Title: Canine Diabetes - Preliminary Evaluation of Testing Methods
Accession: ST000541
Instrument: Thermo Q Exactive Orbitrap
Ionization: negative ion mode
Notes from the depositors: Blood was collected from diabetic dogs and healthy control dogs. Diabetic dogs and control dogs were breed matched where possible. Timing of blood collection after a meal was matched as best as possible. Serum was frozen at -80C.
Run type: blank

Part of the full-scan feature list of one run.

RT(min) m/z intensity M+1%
13.91 212.9107 1.1e5 -
13.91 152.9159 2.4e4 -
13.91 340.8589 3.2e4 -
13.93 233.1545 3.3e4 -
13.93 141.0670 2.3e4 -
13.94 134.0359 8.2e4 -
13.94 157.0519 7.7e4 -
13.94 121.0520 6.9e4 -
13.94 159.0674 4.3e4 -
13.94 175.0624 3.9e4 -
13.94 186.0784 3.9e4 -
13.94 147.0675 3.4e4 -
13.94 191.0574 2.9e4 -
13.94 142.0410 2.9e4 -
13.94 135.0312 2.4e4 -
13.94 127.0514 2.3e4 -
13.94 568.3623 2.3e4 -
13.94 177.0782 2.3e4 -
13.94 116.7953 7.7e4 -
13.94 113.0355 3.3e4 -
13.94 236.0929 2.7e4 -
13.94 117.0601 9.1e4 8
13.94 91.0938 2.7e4 -
13.95 271.2279 4.4e4 -
13.95 117.0635 3.5e4 -
13.96 748.5695 7.2e4 -
13.97 267.1601 3.0e4 -
13.97 257.1312 4.0e4 -
13.98 83.9301 3.1e4 -
13.98 112.9541 2.4e4 -
13.99 313.0785 2.6e4 -
13.99 105.0456 3.3e4 -
13.99 137.0355 2.4e4 -
14.00 117.0598 5.0e4 -
14.00 291.1601 6.9e4 25
14.00 117.0628 2.6e4 -
14.01 872.5613 2.7e4 -
14.02 186.0785 2.7e4 -
14.02 82.0407 2.3e4 -
14.02 205.9661 6.0e4 -
14.02 148.0516 5.2e4 -
14.02 816.5244 4.7e4 -
14.02 149.0467 3.9e4 -
14.02 150.0671 3.0e4 -
14.02 159.0674 3.3e4 -
14.03 269.2122 2.3e4 -
14.03 127.0513 2.7e4 -
14.03 285.2434 2.3e4 -
14.04 203.9388 2.9e4 -
14.04 147.0675 2.8e4 -
14.04 332.8464 2.7e4 -
14.04 191.0573 2.3e4 -
14.04 132.0566 5.9e4 -
14.04 123.0564 4.3e4 -
14.04 171.0672 3.7e4 -
14.04 138.0673 3.6e4 -
14.04 125.8998 3.4e4 -
14.04 175.0624 2.6e4 -
14.04 294.8307 2.6e4 -
14.05 885.5494 2.6e4 35
14.05 871.5524 3.8e4 -
14.05 83.9301 2.9e4 -
14.06 149.0466 2.7e4 -
14.07 116.7949 4.2e4 -
14.07 90.9806 3.3e4 -
14.07 539.1296 2.8e4 -
14.07 117.0609 7.3e4 -
14.08 113.9265 6.8e4 -
14.08 116.7981 4.6e4 -
14.08 116.9617 1.2e5 -
14.08 902.5192 3.0e4 -
14.09 747.5657 1.4e5 -
14.09 147.9268 7.7e4 -
14.09 193.9324 3.4e4 -
14.09 161.9353 1.2e5 -
14.10 178.8424 2.6e4 -
14.10 112.9986 1.2e5 -
14.10 145.9314 2.3e4 -
14.10 870.5472 7.4e4 -
14.11 794.5345 2.8e4 34
14.11 119.9242 3.8e4 -
14.11 171.0671 3.3e4 -
14.12 299.2590 8.8e4 22
14.12 186.9140 2.4e4 -
14.13 247.1703 5.6e4 -
14.13 128.9285 4.2e4 -
14.13 117.0608 6.5e4 -
14.14 116.7981 3.6e4 -
14.15 361.2052 1.3e5 23
14.16 120.9965 8.0e4 -
14.16 117.0607 5.4e4 -
14.17 135.9026 2.7e4 -
14.17 116.8969 9.8e4 -
14.18 150.0672 3.8e4 -
14.18 842.5475 3.1e4 -
14.18 120.0203 2.5e4 -
14.18 184.0627 2.4e4 -
14.18 108.9356 2.3e4 -
14.19 271.2278 7.3e4 13
14.19 88.9876 2.5e4 -
14.20 122.0360 1.2e5 -
14.20 163.0625 9.8e4 -
14.20 104.0252 3.9e4 -
14.20 95.0248 3.4e4 -
14.20 119.0249 3.2e4 -
14.20 817.5376 2.9e4 -
14.20 186.0784 2.9e4 -
14.20 90.0093 2.9e4 -
14.20 140.0466 2.6e4 -
14.20 158.0471 2.5e4 -
14.20 82.0295 2.5e4 -
14.20 794.5374 3.6e4 -
14.21 203.9389 2.9e4 -
14.22 746.5563 9.0e4 -
14.22 90.9805 3.4e4 -
14.22 131.0364 1.2e5 -
14.22 205.9662 8.2e4 -
14.22 148.0517 6.7e4 -
14.22 149.0466 4.8e4 -
14.22 108.0202 4.4e4 -
14.22 171.0673 4.2e4 -
14.22 191.0575 3.7e4 -
14.22 150.0672 3.5e4 -
14.22 127.0514 3.0e4 -
14.22 882.6162 3.0e4 -
14.22 134.0724 2.6e4 -
14.23 123.0564 5.3e4 -
14.23 138.0672 4.9e4 -
14.23 123.9019 5.4e4 -
14.23 773.5823 3.3e4 -
14.24 130.8778 2.7e4 -
14.24 261.8619 2.5e4 -
14.25 239.0592 4.1e4 -
14.25 116.7957 4.5e4 -
14.25 83.9301 3.4e4 -
14.25 294.1817 2.4e4 -
14.25 872.5628 2.5e4 -
14.26 116.8947 1.3e5 -
14.27 293.1787 1.4e5 -
14.27 82.0406 2.8e4 -
14.28 132.0566 7.7e4 -
14.28 117.0201 5.5e4 -
14.28 147.0674 4.0e4 -
14.28 125.0358 3.9e4 -
14.28 172.0629 3.2e4 -
14.28 186.0784 3.0e4 -
14.28 121.0405 2.6e4 -
14.28 144.0567 2.5e4 -
14.28 793.5366 2.3e4 -
14.28 125.8999 3.4e4 -
14.28 510.1266 3.2e4 -
14.28 113.0355 2.9e4 -
14.29 112.9986 1.2e5 -
14.29 159.0674 4.3e4 -
14.29 896.5609 3.1e4 -
14.29 137.0355 2.4e4 -
14.29 136.0515 1.1e5 -
14.29 191.0574 3.2e4 -
14.29 164.0467 3.0e4 -
14.31 553.1318 3.2e4 -
14.31 172.8707 2.4e4 -
14.31 124.0516 1.1e5 -
14.31 107.0250 7.2e4 -
14.31 117.0610 4.6e4 -
14.31 97.0406 2.9e4 -
14.31 164.0465 2.7e4 -
14.31 290.8535 5.8e4 -
14.31 388.8007 2.5e4 -
14.32 842.5483 3.1e4 -
14.32 265.1477 2.9e4 -
14.32 116.9635 1.1e5 -
14.32 150.9344 4.4e4 -
14.34 150.0672 4.2e4 -
14.34 121.0406 2.7e4 -
14.34 127.0514 2.6e4 -
14.34 134.0725 2.5e4 -
14.34 191.0574 2.4e4 -
14.34 117.0601 1.1e5 8
14.34 199.8508 1.1e5 -
14.34 121.0520 7.6e4 -
14.34 175.0625 3.5e4 -
14.35 112.9986 1.1e5 -
14.35 207.0510 2.5e4 -
14.35 152.9160 2.3e4 -
14.36 116.7951 1.0e5 -
14.36 91.0937 2.6e4 -
14.36 104.0252 5.7e4 -
14.36 143.0363 4.4e4 -
14.36 142.0410 3.2e4 -
14.36 291.1603 3.0e4 -
14.36 97.0406 2.9e4 -
14.36 942.4774 2.6e4 -
14.36 794.5385 3.2e4 -
14.37 83.9300 3.3e4 -
14.38 238.9132 2.6e4 -
14.38 116.7983 5.8e4 -
14.38 117.0624 5.2e4 -
14.39 157.0518 6.8e4 -
14.39 116.9636 1.1e5 -
14.39 83.9300 3.4e4 -
14.40 354.8287 2.6e4 -
14.40 817.5362 2.6e4 -
14.41 240.9107 2.8e4 -
14.42 778.5603 2.4e4 -
14.42 83.9300 3.5e4 -
14.42 776.5450 2.6e4 -
14.43 116.8948 1.3e5 -
14.43 82.9537 2.5e4 -
14.44 538.1270 7.0e4 -
14.44 367.2463 3.2e4 -
14.44 113.0174 2.4e4 -
14.44 568.3624 3.9e4 -
14.45 836.5808 2.4e4 -
14.45 265.1476 2.6e4 -
14.45 117.0635 3.5e4 -
14.45 103.9369 3.1e4 -
14.46 186.9141 2.5e4 -
14.47 342.8548 2.4e4 -
14.47 125.8998 2.7e4 -
14.47 82.0294 2.5e4 -
14.48 117.0600 1.0e5 -
14.48 104.0251 2.9e4 -
14.48 116.7951 1.0e5 -
14.48 288.8367 2.5e4 -
14.48 140.8873 3.2e4 -
14.48 90.9807 3.0e4 -
14.48 330.8990 2.3e4 -
14.49 89.0239 6.1e4 -
14.49 116.7987 5.7e4 -
14.49 921.5662 2.3e4 -
14.49 388.8004 2.4e4 -
14.50 894.5483 1.0e5 -
14.50 82.9536 2.6e4 -
14.50 288.9410 3.1e4 -
14.50 95.0249 2.4e4 -
14.50 286.9439 4.3e4 -
14.50 137.8982 4.3e4 -
14.50 172.0629 3.8e4 -
14.50 134.0725 3.3e4 -
14.50 144.0566 2.5e4 -
14.51 902.5167 3.1e4 -
14.51 257.8581 5.4e4 -
14.51 83.9301 3.4e4 -
14.51 257.2124 2.4e4 -
14.51 112.9987 1.0e5 -
14.51 269.2121 2.5e4 -
14.52 793.5354 2.9e4 -
14.52 191.0573 2.7e4 -
14.52 164.8388 2.6e4 -
14.52 305.1757 2.5e4 -
14.52 117.0612 8.3e4 -
14.52 158.9408 4.6e4 -
14.52 258.8450 2.3e4 -
14.53 125.0358 3.5e4 -
14.53 117.0575 2.8e4 -
14.53 838.5955 2.6e4 -
14.53 203.9387 2.6e4 -
14.54 116.8950 1.4e5 -
14.54 131.0364 1.3e5 -
14.54 122.0360 1.1e5 -
14.54 132.0566 8.3e4 -
14.54 121.0520 7.3e4 -
14.54 148.0517 7.2e4 -
14.54 205.9663 7.0e4 -
14.54 171.0673 5.1e4 -
14.54 117.0201 4.9e4 -
14.54 149.0466 4.7e4 -
14.54 147.0674 4.3e4 -
14.54 138.0672 4.2e4 -
14.54 108.0202 4.1e4 -
14.54 150.0671 3.6e4 -
14.54 159.0675 3.6e4 -
14.54 175.0625 3.5e4 -
14.54 186.0784 3.3e4 -
14.54 113.0355 2.6e4 -
14.54 121.0405 2.5e4 -
14.54 205.9371 2.3e4 -
14.54 817.5364 3.5e4 -
14.55 176.8433 2.9e4 -
14.55 83.9301 3.1e4 -
14.57 367.2463 2.5e4 -
14.58 167.8367 8.2e4 -
14.58 90.9802 3.0e4 -
14.59 295.2277 3.2e4 -
14.60 162.9310 1.6e5 -
14.60 337.2055 3.1e4 -
14.60 163.9312 2.7e4 -
14.60 98.9064 3.0e4 -
14.60 843.5522 2.8e4 -
14.61 104.0251 4.3e4 -
14.61 90.0093 3.4e4 -
14.61 111.0199 2.8e4 -
14.61 117.0607 9.5e4 -
14.61 150.0671 3.8e4 -
14.61 172.0629 2.7e4 -
14.62 116.7985 5.6e4 -
14.63 810.5662 2.9e4 -
14.63 83.9300 3.2e4 -
14.64 169.8341 1.2e5 -
14.64 150.0670 4.3e4 -
14.64 186.0785 3.2e4 -
14.64 140.0467 3.2e4 -
14.64 794.5370 2.7e4 -
14.64 320.8909 2.6e4 -
14.64 173.0826 2.4e4 -
14.64 100.9061 2.3e4 -
14.65 116.9620 1.4e5 -
14.65 132.0566 9.3e4 -
14.65 148.0517 7.8e4 -
14.65 117.0201 6.5e4 -
14.65 104.0252 5.4e4 -
14.65 175.0624 4.7e4 -
14.65 159.0674 4.4e4 -
14.65 142.0410 3.9e4 -
14.65 134.0725 3.9e4 -
14.65 90.0093 3.9e4 -
14.65 95.0249 3.9e4 -
14.65 147.0674 3.7e4 -
14.65 119.0248 3.5e4 -
14.65 144.0564 3.2e4 -
14.65 177.0780 3.1e4 -
14.65 202.0731 2.9e4 -
14.65 162.0673 2.7e4 -
14.65 184.0627 2.5e4 -
14.65 158.0470 2.4e4 -
14.65 190.0733 2.4e4 -
14.65 173.0465 2.3e4 -
14.66 116.8949 1.4e5 -
14.66 112.9987 1.1e5 -
14.66 117.0599 8.8e4 -
14.66 885.5484 4.1e4 -
14.66 90.9802 3.0e4 -
14.66 265.1477 2.4e4 -
14.67 117.0625 7.6e4 -
14.67 901.5055 3.4e4 -
14.68 89.0240 6.7e4 -
14.68 895.5520 5.5e4 -
14.68 171.9319 2.8e4 -
14.68 896.4807 2.7e4 -
14.68 117.0597 8.4e4 -
14.68 881.6107 5.9e4 -
14.68 186.0785 4.3e4 -
14.68 125.0357 4.2e4 -
14.68 75.0082 2.5e4 -
14.68 155.0363 2.4e4 -
14.69 116.7955 9.6e4 -
14.69 333.2205 2.5e4 -
14.70 117.0623 7.9e4 -
14.70 116.7980 6.2e4 -
14.70 188.9332 2.7e4 -
14.70 91.0297 8.3e4 -
14.70 147.0674 4.1e4 -
14.71 90.0093 5.6e4 -
14.71 172.0628 3.7e4 -
14.71 128.8814 3.8e4 -
14.71 297.2432 3.8e4 -
14.71 332.8463 3.1e4 -
14.71 82.0294 2.9e4 -
14.72 299.2590 1.1e5 19
14.73 116.7956 5.1e4 -
14.73 117.0593 4.6e4 -
14.73 124.0276 2.3e4 -
14.73 103.9369 2.9e4 -
14.73 134.0724 2.7e4 -
14.74 694.4539 6.0e4 -
14.74 100.9048 2.6e4 -
14.75 816.5236 7.3e4 -
14.75 108.0202 5.2e4 -
14.75 117.0605 4.8e4 -
14.75 83.9300 3.8e4 -
14.75 150.0671 3.4e4 -
14.75 127.0515 3.0e4 -
14.75 113.0355 2.9e4 -
14.75 90.0094 7.7e4 -
14.75 104.0251 4.0e4 -
14.75 125.0357 3.6e4 -
14.75 116.7979 3.5e4 -
14.75 95.0248 3.2e4 -
14.75 82.0294 3.0e4 -
14.75 137.0354 2.6e4 -
14.75 97.0405 2.5e4 -
14.75 80.0250 2.5e4 -
14.76 90.9800 2.9e4 -
14.76 116.8947 1.4e5 -
14.77 175.0624 3.7e4 -
14.77 119.0248 2.6e4 -
14.77 205.9371 3.4e4 -
14.77 297.2433 2.5e4 -
14.78 137.9669 2.6e4 -
14.79 818.5362 3.8e4 21
14.79 966.4773 2.5e4 76
14.80 339.1996 7.8e4 -
14.80 695.4571 3.3e4 -
14.81 285.0651 3.6e4 -
14.81 178.8421 2.5e4 -
14.81 240.0594 1.3e5 -
14.81 880.6075 9.6e4 -
14.81 241.0559 9.2e4 -
14.81 223.0279 9.1e4 -
14.81 920.5633 5.1e4 -
